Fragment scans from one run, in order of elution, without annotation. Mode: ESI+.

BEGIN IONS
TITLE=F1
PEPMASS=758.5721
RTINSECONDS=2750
184.034 50
264.168 6
495.531 17
502.544 1
518.408 1
520.523 4
535.517 2
599.691 2
617.649 100
618.623 1
660.719 1
698.636 2
699.617 3
740.685 14
END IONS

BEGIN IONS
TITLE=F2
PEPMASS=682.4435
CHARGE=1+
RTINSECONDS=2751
183.066 2
201.024 3
244.114 10
262.165 10
300.206 1
318.302 1
324.160 3
341.348 22
342.160 44
343.133 1
360.155 15
398.232 42
416.226 100
417.219 3
463.486 3
515.608 4
541.503 7
542.479 1
543.615 1
584.580 33
585.560 3
602.581 3
664.568 6
665.640 1
END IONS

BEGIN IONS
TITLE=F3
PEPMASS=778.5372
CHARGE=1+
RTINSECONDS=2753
184.032 100
184.905 3
494.406 2
524.495 2
610.563 2
637.656 15
654.873 2
718.046 2
719.443 3
735.755 2
759.826 2
760.703 10
761.552 1
END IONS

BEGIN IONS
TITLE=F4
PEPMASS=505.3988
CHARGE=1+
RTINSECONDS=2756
117.019 3
179.119 5
189.164 3
197.050 5
199.092 8
221.260 4
239.947 10
261.255 6
277.298 11
278.348 7
285.349 12
286.103 5
297.106 6
317.376 3
331.673 6
336.354 8
341.329 12
349.362 16
359.436 4
361.309 7
363.353 5
385.358 13
390.283 13
407.312 15
447.835 16
449.395 11
461.660 3
463.355 16
469.563 17
470.536 8
477.182 16
484.904 12
486.799 13
487.521 100
488.421 16
496.954 24
END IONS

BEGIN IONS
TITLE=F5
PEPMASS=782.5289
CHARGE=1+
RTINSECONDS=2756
183.999 4
283.202 1
341.333 6
559.515 54
560.144 2
623.588 4
641.590 100
682.534 13
684.633 2
723.609 1
764.596 24
END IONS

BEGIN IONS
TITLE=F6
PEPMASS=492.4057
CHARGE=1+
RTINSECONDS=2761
93.069 4
95.085 4
97.101 4
109.101 4
119.115 2
119.121 2
120.833 3
121.101 6
125.000 18
126.919 3
135.118 5
149.023 14
184.073 24
236.237 6
252.232 24
264.269 12
270.244 8
280.263 14
327.229 3
392.761 3
474.466 100
END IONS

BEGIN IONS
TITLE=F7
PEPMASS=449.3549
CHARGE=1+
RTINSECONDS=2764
83.055 3
84.079 1
85.118 32
87.100 2
99.064 27
101.090 2
141.009 80
142.066 71
143.070 18
148.967 5
150.026 2
151.047 1
168.985 1
287.045 1
289.067 34
290.169 100
291.174 87
307.232 6
308.183 22
309.262 26
389.475 2
417.472 1
431.455 8
END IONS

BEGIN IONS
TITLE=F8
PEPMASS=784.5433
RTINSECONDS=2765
184.017 34
185.057 2
284.267 1
341.408 3
342.359 4
343.414 2
517.371 1
559.575 8
560.568 21
561.551 30
599.613 48
625.704 2
641.637 10
642.681 42
643.648 100
644.601 1
683.616 4
684.571 8
685.728 3
686.664 3
723.633 2
724.660 8
725.640 5
741.704 1
765.734 5
766.681 21
END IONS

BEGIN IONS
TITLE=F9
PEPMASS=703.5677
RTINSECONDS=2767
183.978 100
184.961 27
185.973 11
561.181 2
684.693 4
685.635 16
END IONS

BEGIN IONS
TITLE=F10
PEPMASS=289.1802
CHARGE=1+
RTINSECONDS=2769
85.078 4
135.048 6
151.135 35
163.139 30
165.118 54
171.179 17
173.102 9
175.079 8
179.053 6
187.004 7
191.049 14
203.218 4
205.139 18
207.135 8
227.248 2
228.234 21
231.099 12
232.193 4
245.178 5
261.246 16
268.732 20
271.255 100
272.186 17
END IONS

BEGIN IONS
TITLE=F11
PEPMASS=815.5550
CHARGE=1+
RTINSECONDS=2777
184.015 100
185.123 3
186.121 3
390.476 2
435.427 2
505.468 2
518.440 3
520.438 4
521.543 2
545.445 2
556.950 2
575.560 5
602.742 2
630.581 21
632.713 2
648.769 2
649.656 3
656.842 4
673.508 5
674.185 5
674.837 10
681.833 2
683.468 3
692.678 3
717.705 4
738.599 2
753.918 2
754.791 4
755.909 7
756.771 10
757.724 2
779.977 2
783.759 5
786.246 6
797.791 41
807.165 2
END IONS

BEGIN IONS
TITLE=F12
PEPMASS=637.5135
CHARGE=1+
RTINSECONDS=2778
184.142 2
193.219 1
283.278 3
340.672 4
366.823 2
415.425 2
445.519 2
459.518 1
477.462 100
478.528 2
495.459 1
496.529 1
499.611 1
514.652 16
515.834 2
525.343 4
535.482 2
543.585 1
547.680 2
561.599 12
576.016 2
577.669 4
579.740 5
581.382 51
583.518 2
591.725 1
593.786 2
595.592 3
602.308 2
608.568 3
609.550 1
615.512 3
616.670 1
619.746 13
620.655 3
629.110 8
END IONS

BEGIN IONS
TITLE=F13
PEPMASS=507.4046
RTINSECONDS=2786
124.901 3
175.142 4
225.028 11
241.024 5
243.031 13
247.045 3
249.263 4
253.046 6
271.071 4
277.259 7
279.265 4
362.349 4
379.393 4
387.781 4
391.452 3
395.420 6
401.661 5
403.332 5
409.408 4
415.347 5
419.803 8
431.310 6
433.310 6
446.440 4
447.382 17
448.481 14
449.468 8
450.451 8
451.308 12
463.519 3
471.496 7
472.381 5
489.470 100
490.439 8
495.553 7
499.000 15
END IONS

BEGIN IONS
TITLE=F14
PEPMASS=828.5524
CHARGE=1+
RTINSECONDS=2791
183.968 100
184.823 1
385.281 16
416.476 2
444.410 26
518.373 2
542.393 1
544.362 1
562.468 2
568.461 1
633.615 3
643.649 3
645.621 2
651.569 1
667.778 1
687.753 7
688.641 2
765.688 2
768.563 7
769.619 14
785.629 3
792.821 1
794.755 2
810.669 39
811.606 2
END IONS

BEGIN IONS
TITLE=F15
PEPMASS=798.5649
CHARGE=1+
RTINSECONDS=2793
184.027 29
184.934 1
459.301 8
460.386 9
480.581 1
496.526 2
558.438 1
578.519 2
599.636 9
613.723 3
634.629 1
657.670 9
724.770 1
727.761 1
739.672 8
762.664 18
763.762 2
764.744 24
780.690 100
781.755 3
END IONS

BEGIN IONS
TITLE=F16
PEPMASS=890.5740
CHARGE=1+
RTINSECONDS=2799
278.257 19
339.321 14
341.409 30
445.721 13
523.526 16
562.404 18
583.751 16
591.573 27
606.550 30
625.465 14
630.613 18
647.731 16
650.492 38
651.750 38
697.756 19
705.617 41
707.718 34
708.614 21
723.703 18
724.654 18
749.721 21
802.543 13
803.657 14
805.860 20
813.622 32
824.885 13
827.705 15
830.547 16
831.509 90
832.846 16
844.885 16
856.569 27
858.412 23
865.381 15
872.745 100
873.848 14
END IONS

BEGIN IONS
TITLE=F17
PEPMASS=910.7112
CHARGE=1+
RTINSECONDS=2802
97.101 2
168.792 2
178.211 2
184.074 14
186.144 2
188.097 2
189.226 2
201.192 2
203.127 2
247.857 2
265.011 4
283.019 100
284.023 16
327.291 2
343.196 3
448.272 2
450.224 2
475.124 2
587.353 2
627.536 4
628.538 16
650.520 6
725.544 2
887.208 2
END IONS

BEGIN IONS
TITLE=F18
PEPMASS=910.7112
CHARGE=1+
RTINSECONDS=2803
265.096 3
283.020 70
284.044 7
307.176 3
343.346 9
362.090 2
465.522 4
524.552 5
554.441 4
555.436 3
573.728 2
615.740 4
627.500 8
628.665 31
629.746 3
646.529 5
649.751 33
650.706 100
651.754 23
667.812 2
668.790 15
669.713 4
725.764 36
748.767 3
765.605 2
767.647 5
778.683 3
779.803 4
805.754 3
808.539 2
819.148 3
850.699 4
851.788 7
874.776 2
892.606 11
893.736 6
END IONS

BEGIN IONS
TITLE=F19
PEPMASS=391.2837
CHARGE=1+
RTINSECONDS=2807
71.051 14
113.035 27
125.026 3
137.098 5
148.939 100
165.171 1
166.957 28
181.019 3
195.175 3
209.192 2
223.135 4
237.160 6
251.235 5
261.035 11
265.235 6
279.127 95
293.303 3
307.320 5
321.362 6
335.370 9
345.134 2
362.340 9
373.317 13
END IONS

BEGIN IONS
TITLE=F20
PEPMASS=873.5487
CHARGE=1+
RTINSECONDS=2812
269.193 2
279.272 2
283.214 2
284.076 5
327.321 9
343.144 4
381.398 2
480.927 2
537.448 2
551.620 3
569.294 3
574.627 4
575.567 4
591.660 2
602.681 2
603.723 2
612.716 2
613.715 100
630.799 3
631.713 2
674.614 2
688.820 11
690.656 2
709.696 2
725.384 2
788.679 3
791.861 2
814.485 18
816.061 4
827.819 3
845.457 4
849.637 2
855.058 6
855.855 17
856.714 10
865.306 2
END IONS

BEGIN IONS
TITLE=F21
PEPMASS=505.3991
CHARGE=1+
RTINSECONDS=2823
109.114 4
147.093 28
151.064 15
175.086 22
180.112 6
208.254 4
209.052 5
231.134 9
255.204 18
264.277 10
277.198 48
280.278 8
299.124 8
319.380 19
339.397 11
364.876 7
371.425 6
379.147 14
405.392 22
411.838 17
440.927 12
445.242 18
446.294 8
447.498 61
448.205 8
450.394 20
451.386 14
459.486 11
460.402 11
461.418 5
466.993 17
471.226 6
486.709 5
487.547 100
488.347 46
489.245 7
END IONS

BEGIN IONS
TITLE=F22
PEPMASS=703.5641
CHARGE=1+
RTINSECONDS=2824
184.008 100
184.989 27
186.006 10
684.738 6
685.688 13
END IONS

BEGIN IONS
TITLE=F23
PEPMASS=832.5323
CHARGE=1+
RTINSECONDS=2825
183.996 4
278.238 1
304.148 9
341.321 25
383.415 2
395.357 3
421.385 1
439.391 100
449.361 2
453.547 3
464.479 1
477.422 10
485.432 9
489.426 2
492.241 1
499.429 6
511.476 3
529.485 3
562.441 12
566.286 1
580.386 20
591.460 1
626.397 20
634.496 5
637.640 3
640.407 8
647.576 4
655.661 2
673.650 4
691.608 5
734.707 3
742.576 6
773.699 6
796.682 3
814.608 12
815.849 1
END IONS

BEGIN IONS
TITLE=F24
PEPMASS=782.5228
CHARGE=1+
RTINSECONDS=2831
184.001 19
264.134 9
341.311 4
479.522 2
516.370 1
519.491 31
559.519 3
602.523 2
623.579 4
640.676 2
641.644 100
642.572 2
684.709 3
721.564 1
722.595 2
723.611 4
739.663 1
763.764 1
764.648 28
END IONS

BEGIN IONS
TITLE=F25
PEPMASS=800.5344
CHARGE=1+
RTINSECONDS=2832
184.010 100
184.886 2
341.393 1
460.405 2
478.554 1
479.506 2
496.479 7
503.468 2
516.488 2
519.614 3
522.531 5
524.624 2
532.431 2
534.479 2
601.774 5
615.771 2
616.742 2
617.690 7
641.675 7
642.652 4
656.789 2
658.908 2
659.657 13
684.663 2
696.597 2
702.676 2
739.668 4
740.660 5
741.646 18
742.820 2
754.737 2
764.679 11
768.646 3
781.858 7
782.746 73
783.613 3
END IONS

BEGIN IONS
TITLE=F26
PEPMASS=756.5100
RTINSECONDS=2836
183.984 100
184.993 19
186.073 6
310.367 1
337.272 2
338.366 3
364.379 5
375.409 3
393.355 4
418.382 4
419.430 3
420.315 3
459.416 1
498.420 2
500.544 1
516.459 4
518.469 2
573.532 6
597.480 4
599.709 1
602.661 2
615.647 34
624.596 1
628.423 1
644.326 1
645.564 2
695.516 8
696.733 3
697.668 42
713.675 2
720.750 2
722.635 2
729.768 1
737.757 3
738.709 22
739.640 2
END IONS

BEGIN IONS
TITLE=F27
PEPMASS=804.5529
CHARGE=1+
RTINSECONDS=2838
184.028 100
184.887 3
361.335 15
387.393 6
416.381 1
418.339 7
444.363 37
518.466 4
538.506 5
564.452 1
609.653 5
619.661 3
621.742 2
663.684 6
745.632 9
761.677 3
770.829 1
785.853 6
786.735 45
787.665 1
END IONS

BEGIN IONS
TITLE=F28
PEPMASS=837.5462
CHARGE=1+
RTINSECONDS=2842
91.054 4
95.085 7
109.102 4
125.000 6
146.982 8
184.073 100
185.076 12
203.788 3
210.842 3
259.731 4
291.805 3
389.929 3
570.244 3
592.163 3
632.509 3
653.501 6
654.515 56
793.888 3
801.854 3
809.470 3
END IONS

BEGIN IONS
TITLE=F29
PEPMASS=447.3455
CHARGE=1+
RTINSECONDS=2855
85.062 17
99.068 14
141.062 69
148.959 9
167.086 1
289.118 100
307.203 21
405.498 2
429.499 4
END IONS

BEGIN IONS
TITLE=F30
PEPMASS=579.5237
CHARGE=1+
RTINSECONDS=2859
121.022 4
123.057 5
124.069 4
135.116 12
137.016 8
138.007 5
149.100 8
150.108 4
151.060 9
152.088 4
163.078 6
164.185 3
165.160 7
166.077 4
191.228 4
222.250 5
238.243 3
239.176 47
240.228 40
241.297 3
247.235 18
248.206 16
249.274 4
265.234 88
266.236 100
267.303 10
298.365 3
303.327 3
304.275 3
321.305 20
322.326 23
323.354 5
504.569 23
505.508 8
522.620 4
561.296 5
END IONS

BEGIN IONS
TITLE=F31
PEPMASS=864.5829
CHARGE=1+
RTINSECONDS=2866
184.129 6
258.194 13
324.344 4
385.282 3
439.846 3
496.550 3
504.390 4
550.450 5
563.682 3
568.473 100
569.329 3
577.558 3
582.345 4
591.540 5
599.637 3
602.549 3
607.622 21
608.550 4
624.420 3
655.628 2
677.744 4
678.686 5
679.814 26
705.784 3
723.614 14
747.717 2
763.803 9
777.813 4
788.741 3
790.688 6
804.723 10
805.681 25
806.766 12
812.799 3
832.775 26
846.583 20
END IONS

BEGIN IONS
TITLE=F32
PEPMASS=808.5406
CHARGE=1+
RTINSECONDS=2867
184.036 78
184.993 6
186.043 4
208.053 2
480.499 2
507.585 6
522.382 4
524.489 4
540.410 7
568.519 3
570.602 5
585.684 16
601.666 3
608.698 3
609.736 5
613.807 3
623.667 100
624.740 2
625.738 3
649.817 6
667.645 74
707.585 2
708.733 4
710.791 4
721.739 4
723.658 3
747.826 3
748.762 7
749.649 26
750.680 4
764.754 2
765.756 6
774.709 8
776.781 4
789.845 7
790.734 76
END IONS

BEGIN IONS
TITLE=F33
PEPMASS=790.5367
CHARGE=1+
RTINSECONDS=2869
183.988 16
185.028 1
307.333 1
341.391 2
392.307 7
399.280 22
401.335 1
432.388 5
502.448 4
520.412 100
522.355 5
605.657 10
609.554 7
649.596 26
692.573 1
730.709 1
731.698 1
732.684 5
758.682 12
772.604 23
END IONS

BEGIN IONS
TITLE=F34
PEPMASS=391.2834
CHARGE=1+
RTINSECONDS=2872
71.066 13
113.070 26
148.961 100
167.026 28
195.188 1
261.132 15
279.158 96
362.442 1
END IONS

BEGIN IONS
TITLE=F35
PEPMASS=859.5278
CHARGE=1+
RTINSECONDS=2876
265.081 2
283.006 100
339.222 1
413.400 6
426.449 1
441.364 2
469.511 5
521.391 1
529.388 1
547.547 1
577.623 39
593.353 1
595.387 4
599.655 35
603.158 3
606.557 3
607.609 3
617.680 9
621.512 3
652.561 3
653.622 5
674.787 3
697.618 3
715.692 2
772.708 1
785.655 1
799.782 3
800.612 4
827.706 1
841.666 13
852.705 1
END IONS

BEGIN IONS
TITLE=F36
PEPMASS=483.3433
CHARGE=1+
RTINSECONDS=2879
135.164 5
149.121 7
151.124 7
163.171 4
177.225 4
191.202 8
203.158 7
205.197 6
215.256 4
217.133 20
219.270 5
227.176 4
229.199 5
231.175 10
233.249 6
245.271 7
259.256 7
301.319 7
313.385 5
329.303 17
331.371 7
343.223 10
345.375 7
355.413 21
371.458 7
373.412 9
399.447 6
407.481 4
423.505 5
425.495 4
426.756 5
427.524 8
441.537 4
464.542 5
465.503 100
466.503 13
END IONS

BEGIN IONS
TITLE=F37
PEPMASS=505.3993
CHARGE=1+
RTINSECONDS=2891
117.079 6
123.080 10
158.080 8
165.119 26
210.065 6
216.994 6
239.237 7
264.184 10
265.319 10
275.327 10
277.329 22
295.294 6
314.329 5
319.294 12
351.391 14
364.382 35
374.259 10
375.783 14
379.468 8
380.920 11
387.474 5
417.480 15
428.338 7
429.489 6
430.810 12
442.815 27
445.527 35
450.385 5
459.658 9
461.500 10
482.754 6
486.906 16
487.588 100
488.480 51
496.012 5
497.011 43
END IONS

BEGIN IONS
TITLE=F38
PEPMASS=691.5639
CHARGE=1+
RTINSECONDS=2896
125.000 3
184.073 100
185.077 27
186.078 12
END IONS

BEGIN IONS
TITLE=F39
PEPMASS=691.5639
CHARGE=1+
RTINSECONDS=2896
184.069 100
185.037 29
186.045 11
672.742 5
673.692 13
END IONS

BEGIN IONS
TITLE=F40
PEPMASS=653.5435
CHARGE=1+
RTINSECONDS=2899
143.008 12
144.982 18
147.058 13
155.039 11
157.016 17
159.077 18
161.064 11
163.101 9
169.046 12
171.037 12
173.148 11
183.089 15
185.122 14
195.074 12
197.239 12
199.086 10
201.146 16
203.223 20
209.111 11
211.145 20
215.092 19
223.055 10
265.252 30
267.251 10
294.277 11
297.282 15
339.307 33
341.360 41
342.284 74
343.410 46
353.354 10
368.356 13
369.362 9
371.413 39
528.745 15
529.564 100
END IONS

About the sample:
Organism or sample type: Papio anubis
Instrument: LTQ Orbitrap Velos (Thermo Scientific)
Run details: material: fetal cardiac tissue
Dataset: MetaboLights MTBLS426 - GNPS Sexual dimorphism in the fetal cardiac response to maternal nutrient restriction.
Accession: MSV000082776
